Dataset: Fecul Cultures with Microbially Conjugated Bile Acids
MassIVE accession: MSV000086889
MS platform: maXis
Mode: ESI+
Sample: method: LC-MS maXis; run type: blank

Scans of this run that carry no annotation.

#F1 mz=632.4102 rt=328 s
221.0725 3
337.2498 5
355.2618 100
356.2638 21
357.2700 4
373.2694 30
374.2785 7
375.2783 3
428.2687 3
431.2813 4
432.2803 4
447.2438 6
465.2512 13
623.4288 4

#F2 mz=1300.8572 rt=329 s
199.0811 3
431.2775 9
432.2881 3
484.2660 4
489.2327 10
834.6091 3
839.5601 100
840.5591 31
841.5718 9
892.5522 6
894.5621 6
897.5239 20
898.5397 4
1206.9197 4

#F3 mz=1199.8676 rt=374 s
415.2795 100
416.2840 27
417.2845 4
433.2900 16
434.2932 4
807.5712 87
808.5754 47
809.5785 13
810.5754 2

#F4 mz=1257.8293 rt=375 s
473.2377 100
474.2401 21
475.2391 20
476.2385 3
476.2698 2
808.5863 2
829.5616 2
830.5342 3
865.5277 31
866.5291 11
867.5322 10
868.5256 4

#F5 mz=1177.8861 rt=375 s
339.2639 3
357.2743 97
358.2777 26
359.2812 3
375.2849 50
376.2885 13
393.2961 7
767.5786 12
768.5827 7
785.5897 100
786.5927 66
787.5952 17
788.5978 2

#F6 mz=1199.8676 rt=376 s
415.2812 100
416.2845 27
417.2890 4
433.2925 14
434.2948 4
807.5739 90
808.5779 51
809.5807 11
810.5841 2

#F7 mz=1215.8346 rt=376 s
431.2518 39
432.2596 10
433.2453 5
823.5359 100
824.5365 73
825.5420 14
827.5276 3

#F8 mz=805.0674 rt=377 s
357.2776 7
358.2820 3
375.2881 3
410.3244 5
415.2798 100
416.2829 16
433.2905 16
434.2919 4
608.4169 4
608.9195 2
609.4263 2

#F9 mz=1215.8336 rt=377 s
431.2571 32
432.2616 9
433.2622 4
823.5384 100
824.5444 40
825.5470 15
826.5494 4

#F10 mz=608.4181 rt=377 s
149.1275 3
195.1403 9
196.1400 4
213.1475 3
215.1743 4
339.2710 7
357.2766 100
358.2834 34
359.3074 3
412.7690 3
449.2596 12
467.2670 8
599.9184 3
608.4155 4

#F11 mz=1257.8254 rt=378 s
473.2360 100
474.2424 23
475.2335 33
476.2376 5
808.5726 3
829.5557 3
830.5510 2
865.5295 22
866.5328 11
867.5205 8
868.5280 3

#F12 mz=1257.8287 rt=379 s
130.0598 3
274.0936 3
415.2926 4
471.2207 4
473.2383 100
474.2448 27
475.2361 30
476.2351 5
477.2463 5
829.5686 3
865.5309 19
866.5234 10
867.5272 9
868.5009 3

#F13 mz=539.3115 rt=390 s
104.1077 72
104.1356 4
139.0802 5
146.9803 10
160.0896 4
179.0644 10
181.0824 5
221.1180 6
255.1573 5
263.1365 4
337.2711 7
351.1980 6
483.2494 100
484.2456 9

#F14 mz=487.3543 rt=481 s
95.0841 7
96.0491 8
97.0641 6
123.0438 13
123.0787 8
123.1150 12
179.0655 9
179.1012 7
195.0940 9
209.0748 14
237.1104 9
251.1249 6
279.1874 6
487.3567 100

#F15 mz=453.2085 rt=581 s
121.1028 6
171.0014 10
179.1818 6
189.0129 13
190.0133 6
193.0864 12
195.1343 9
219.0983 15
301.1345 35
302.1373 9
307.0996 6
324.1233 7
413.2646 100
414.2608 29

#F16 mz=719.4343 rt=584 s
123.0366 5
123.0760 5
162.0589 7
179.0714 8
197.0765 17
198.0832 6
253.1061 12
255.1258 23
327.1380 11
327.1694 13
329.1554 100
330.1585 9
414.2705 6
577.5161 5

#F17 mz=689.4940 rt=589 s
137.0569 11
179.1026 8
195.1002 10
207.1008 9
237.1459 8
255.1161 8
295.1482 9
299.1150 7
311.1115 9
327.1320 8
335.2219 15
519.3950 8
687.5070 8
689.4944 100

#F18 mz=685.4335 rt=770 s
97.0632 12
123.0438 16
164.0755 14
179.1060 14
193.0897 12
239.1244 13
253.1026 16
255.1097 12
267.1183 13
295.1508 12
309.1299 13
325.1635 14
339.1414 13
685.4315 100

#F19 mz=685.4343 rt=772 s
121.0627 13
123.0391 10
137.0526 8
138.0606 7
183.0651 13
195.1001 11
197.0739 16
205.0810 8
209.0764 7
211.0910 12
237.1093 8
253.1027 9
255.1164 13
685.4324 100

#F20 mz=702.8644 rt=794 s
158.9589 13
218.9118 5
226.9511 100
227.9564 4
294.9377 3
323.2173 5
328.0031 4
362.9233 20
363.9482 3
430.9146 6
498.9027 5
537.4882 3
564.5184 3
589.3400 4
